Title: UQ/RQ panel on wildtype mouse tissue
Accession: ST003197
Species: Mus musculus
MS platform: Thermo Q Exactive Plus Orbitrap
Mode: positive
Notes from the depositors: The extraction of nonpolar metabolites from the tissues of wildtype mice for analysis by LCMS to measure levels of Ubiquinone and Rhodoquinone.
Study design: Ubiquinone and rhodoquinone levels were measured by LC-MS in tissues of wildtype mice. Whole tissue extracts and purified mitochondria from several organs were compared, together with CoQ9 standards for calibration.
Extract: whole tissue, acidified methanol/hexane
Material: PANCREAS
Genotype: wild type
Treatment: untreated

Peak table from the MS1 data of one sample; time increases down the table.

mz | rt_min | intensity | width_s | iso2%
829.522 | 2.50 | 1.8e4 | 13 | -
850.500 | 2.51 | 1.5e4 | 4 | -
862.524 | 2.51 | 1.8e4 | 5 | -
749.518 | 2.52 | 2.3e4 | 4 | -
903.568 | 2.52 | 1.8e4 | 2 | -
907.617 | 2.53 | 2.4e4 | 1 | -
903.589 | 2.54 | 2.2e4 | 7 | -
835.642 | 2.54 | 1.9e4 | 2 | -
820.576 | 2.54 | 1.6e4 | 2 | -
865.575 | 2.55 | 1.5e4 | 4 | -
749.535 | 2.55 | 1.9e4 | 5 | -
815.553 | 2.56 | 2.6e4 | 5 | -
801.677 | 2.56 | 1.6e4 | 8 | -
852.509 | 2.56 | 1.8e4 | 2 | -
834.594 | 2.57 | 4.3e4 | 1 | -
926.526 | 2.57 | 1.9e4 | 2 | -
680.479 | 2.58 | 2.1e4 | 4 | -
600.503 | 2.58 | 1.8e4 | 4 | -
907.619 | 2.59 | 2.5e4 | 3 | -
842.528 | 2.59 | 1.7e4 | 5 | -
801.672 | 2.59 | 1.5e4 | 2 | -
738.541 | 2.61 | 2.4e4 | 16 | -
830.550 | 2.61 | 2.3e4 | 24 | -
842.663 | 2.61 | 1.9e4 | 6 | -
799.550 | 2.61 | 1.8e4 | 18 | -
870.549 | 2.61 | 1.8e4 | 16 | -
927.519 | 2.61 | 1.6e4 | 31 | -
765.534 | 2.61 | 1.9e4 | 9 | -
833.588 | 2.61 | 2.9e4 | 7 | -
805.559 | 2.61 | 2.5e4 | 16 | -
844.476 | 2.61 | 1.5e4 | 5 | -
820.587 | 2.61 | 2.3e4 | 4 | -
835.638 | 2.62 | 2.3e4 | 1 | -
802.538 | 2.62 | 2.9e4 | 14 | -
835.628 | 2.63 | 2.7e4 | 4 | -
815.544 | 2.63 | 2.5e4 | 4 | -
798.534 | 2.63 | 2.1e4 | 3 | -
907.599 | 2.63 | 2.3e4 | 1 | -
926.520 | 2.64 | 2.8e4 | 76 | -
775.528 | 2.64 | 2.5e4 | 1 | -
797.587 | 2.64 | 2.5e4 | 28 | -
833.588 | 2.65 | 2.1e4 | 7 | -
852.502 | 2.65 | 1.9e4 | 1 | -
731.602 | 2.65 | 2.9e4 | 27 | -
907.612 | 2.65 | 2.4e4 | 7 | -
878.568 | 2.66 | 1.9e4 | 10 | -
890.592 | 2.66 | 2.1e4 | 1 | -
722.512 | 2.66 | 1.5e4 | 10 | -
852.511 | 2.66 | 1.8e4 | 4 | -
903.581 | 2.67 | 2.0e4 | 2 | -
928.581 | 2.67 | 1.5e4 | 12 | -
815.539 | 2.68 | 2.3e4 | 2 | -
864.557 | 2.68 | 2.0e4 | 5 | -
931.516 | 2.68 | 2.0e4 | 2 | -
820.573 | 2.68 | 1.9e4 | 2 | -
801.676 | 2.68 | 1.7e4 | 68 | -
600.507 | 2.68 | 2.2e4 | 4 | -
748.538 | 2.69 | 3.4e4 | 18 | -
842.526 | 2.69 | 2.0e4 | 9 | -
861.535 | 2.69 | 2.5e4 | 23 | -
834.594 | 2.69 | 5.0e4 | 2 | -
775.535 | 2.70 | 3.0e4 | 7 | -
834.618 | 2.70 | 5.0e4 | 2 | -
903.590 | 2.71 | 2.6e4 | 4 | -
820.589 | 2.71 | 2.1e4 | 2 | -
912.554 | 2.71 | 1.7e4 | 79 | -
833.577 | 2.71 | 2.0e4 | 2 | -
842.662 | 2.72 | 2.0e4 | 2 | -
600.504 | 2.72 | 2.0e4 | 4 | -
832.596 | 2.72 | 3.6e4 | 2 | -
764.518 | 2.72 | 3.4e4 | 26 | -
926.526 | 2.72 | 2.2e4 | 1 | -
815.553 | 2.73 | 2.9e4 | 7 | -
749.533 | 2.73 | 2.1e4 | 9 | -
835.624 | 2.73 | 2.2e4 | 4 | -
852.514 | 2.74 | 1.6e4 | 2 | -
842.685 | 2.74 | 2.1e4 | 1 | -
721.558 | 2.74 | 1.5e4 | 16 | -
865.574 | 2.75 | 1.9e4 | 6 | -
846.611 | 2.75 | 1.5e4 | 3 | -
834.595 | 2.76 | 4.6e4 | 2 | -
798.551 | 2.76 | 2.2e4 | 2 | -
738.540 | 2.76 | 1.9e4 | 11 | -
864.559 | 2.76 | 1.9e4 | 7 | -
903.589 | 2.76 | 2.5e4 | 8 | -
903.577 | 2.76 | 1.8e4 | 3 | -
749.517 | 2.77 | 1.9e4 | 3 | -
665.464 | 2.77 | 1.6e4 | 3 | -
842.687 | 2.78 | 2.1e4 | 2 | -
877.564 | 2.78 | 2.4e4 | 31 | -
839.544 | 2.79 | 2.8e4 | 52 | -
722.509 | 2.79 | 1.5e4 | 7 | -
815.549 | 2.79 | 2.6e4 | 1 | -
907.595 | 2.79 | 2.0e4 | 3 | -
765.534 | 2.79 | 1.9e4 | 11 | -
864.552 | 2.79 | 1.8e4 | 2 | -
798.582 | 2.79 | 1.7e4 | 1 | -
833.583 | 2.80 | 1.9e4 | 3 | -
820.571 | 2.80 | 1.5e4 | 2 | -
829.525 | 2.80 | 1.6e4 | 14 | -
852.507 | 2.81 | 1.7e4 | 11 | -
835.621 | 2.81 | 2.4e4 | 1 | -
749.517 | 2.81 | 2.1e4 | 2 | -
878.582 | 2.82 | 2.0e4 | 2 | -
798.582 | 2.83 | 1.7e4 | 1 | -
815.555 | 2.83 | 2.7e4 | 2 | -
833.585 | 2.85 | 2.3e4 | 5 | -
835.623 | 2.85 | 2.2e4 | 1 | -
842.662 | 2.85 | 2.0e4 | 7 | -
803.541 | 2.86 | 2.0e4 | 5 | -
815.545 | 2.87 | 2.6e4 | 3 | -
834.619 | 2.88 | 5.1e4 | 10 | -
749.517 | 2.88 | 2.1e4 | 3 | -
722.511 | 2.88 | 1.5e4 | 8 | -
758.212 | 2.88 | 1.5e4 | 5 | -
878.569 | 2.88 | 2.0e4 | 7 | -
846.608 | 2.89 | 1.5e4 | 4 | -
880.601 | 2.89 | 3.5e4 | 14 | -
798.583 | 2.89 | 1.9e4 | 2 | -
774.528 | 2.89 | 5.2e4 | 2 | -
862.519 | 2.89 | 1.6e4 | 1 | -
903.580 | 2.90 | 2.6e4 | 2 | -
828.512 | 2.90 | 2.4e4 | 2 | -
797.588 | 2.90 | 2.6e4 | 10 | -
931.528 | 2.90 | 2.0e4 | 51 | -
842.688 | 2.91 | 2.0e4 | 1 | -
907.614 | 2.91 | 2.3e4 | 8 | -
834.618 | 2.92 | 5.2e4 | 2 | -
890.586 | 2.92 | 2.5e4 | 7 | -
600.508 | 2.92 | 2.1e4 | 23 | -
907.592 | 2.93 | 2.1e4 | 2 | -
834.596 | 2.93 | 4.1e4 | 1 | -
864.558 | 2.93 | 2.0e4 | 30 | -
874.530 | 2.93 | 1.6e4 | 2 | -
865.576 | 2.93 | 1.6e4 | 8 | -
828.518 | 2.93 | 2.4e4 | 2 | -
775.533 | 2.95 | 3.3e4 | 50 | -
842.687 | 2.95 | 2.0e4 | 2 | -
878.563 | 2.95 | 1.6e4 | 2 | -
846.610 | 2.95 | 1.5e4 | 2 | -
828.506 | 2.96 | 2.6e4 | 2 | -
861.537 | 2.96 | 2.5e4 | 15 | -
798.552 | 2.96 | 1.7e4 | 2 | -
878.578 | 2.97 | 2.3e4 | 2 | -
828.514 | 2.97 | 2.6e4 | 3 | -
907.589 | 2.97 | 2.1e4 | 3 | -
834.618 | 2.98 | 4.7e4 | 2 | -
880.601 | 2.98 | 3.3e4 | 66 | -
842.518 | 2.98 | 1.9e4 | 2 | -
830.549 | 2.98 | 1.7e4 | 36 | -
692.535 | 2.98 | 2.1e4 | 1 | -
874.500 | 2.98 | 1.6e4 | 1 | -
852.508 | 2.98 | 1.6e4 | 24 | -
797.590 | 2.99 | 2.5e4 | 4 | -
842.529 | 2.99 | 1.5e4 | 20 | -
802.536 | 2.99 | 2.2e4 | 12 | -
820.582 | 2.99 | 2.1e4 | 8 | -
828.511 | 3.00 | 2.5e4 | 14 | -
749.518 | 3.00 | 1.9e4 | 6 | -
764.516 | 3.01 | 3.4e4 | 30 | -
903.588 | 3.01 | 2.5e4 | 19 | -
819.598 | 3.01 | 2.4e4 | 8 | -
890.585 | 3.02 | 2.4e4 | 15 | -
765.530 | 3.02 | 1.7e4 | 7 | -
907.587 | 3.03 | 2.1e4 | 3 | -
848.548 | 3.05 | 1.6e4 | 14 | -
865.570 | 3.05 | 1.5e4 | 13 | -
798.554 | 3.07 | 1.5e4 | 4 | -
738.538 | 3.12 | 1.7e4 | 22 | -
731.597 | 3.15 | 2.7e4 | 22 | -
878.580 | 3.18 | 2.2e4 | 4 | -
820.590 | 3.20 | 1.7e4 | 4 | -
749.532 | 3.22 | 2.0e4 | 13 | -
877.567 | 3.23 | 2.2e4 | 6 | -
749.517 | 3.23 | 1.9e4 | 28 | -
722.510 | 3.23 | 1.6e4 | 41 | -
903.580 | 3.24 | 2.4e4 | 5 | -
758.213 | 3.24 | 1.6e4 | 62 | -
600.511 | 3.26 | 2.1e4 | 22 | -
839.551 | 3.27 | 2.3e4 | 10 | -
828.515 | 3.31 | 2.5e4 | 26 | -
900.558 | 3.36 | 1.6e4 | 13 | -
820.583 | 3.37 | 1.7e4 | 7 | -
797.590 | 3.38 | 2.0e4 | 23 | -
802.538 | 3.45 | 1.7e4 | 34 | -
736.576 | 3.46 | 3.0e4 | 7 | -
903.586 | 3.49 | 2.3e4 | 11 | -
797.579 | 3.49 | 2.0e4 | 7 | -
835.634 | 3.50 | 1.7e4 | 4 | -
864.547 | 3.51 | 1.8e4 | 4 | -
862.537 | 3.52 | 1.8e4 | 35 | -
764.514 | 3.53 | 2.1e4 | 5 | -
907.588 | 3.54 | 1.5e4 | 13 | -
846.624 | 3.55 | 2.1e4 | 9 | -
820.579 | 3.56 | 1.8e4 | 18 | -
764.523 | 3.58 | 2.7e4 | 13 | -
874.535 | 3.60 | 2.2e4 | 11 | -
877.559 | 3.61 | 2.0e4 | 7 | -
870.546 | 3.64 | 1.7e4 | 58 | -
701.562 | 3.64 | 1.6e4 | 4 | -
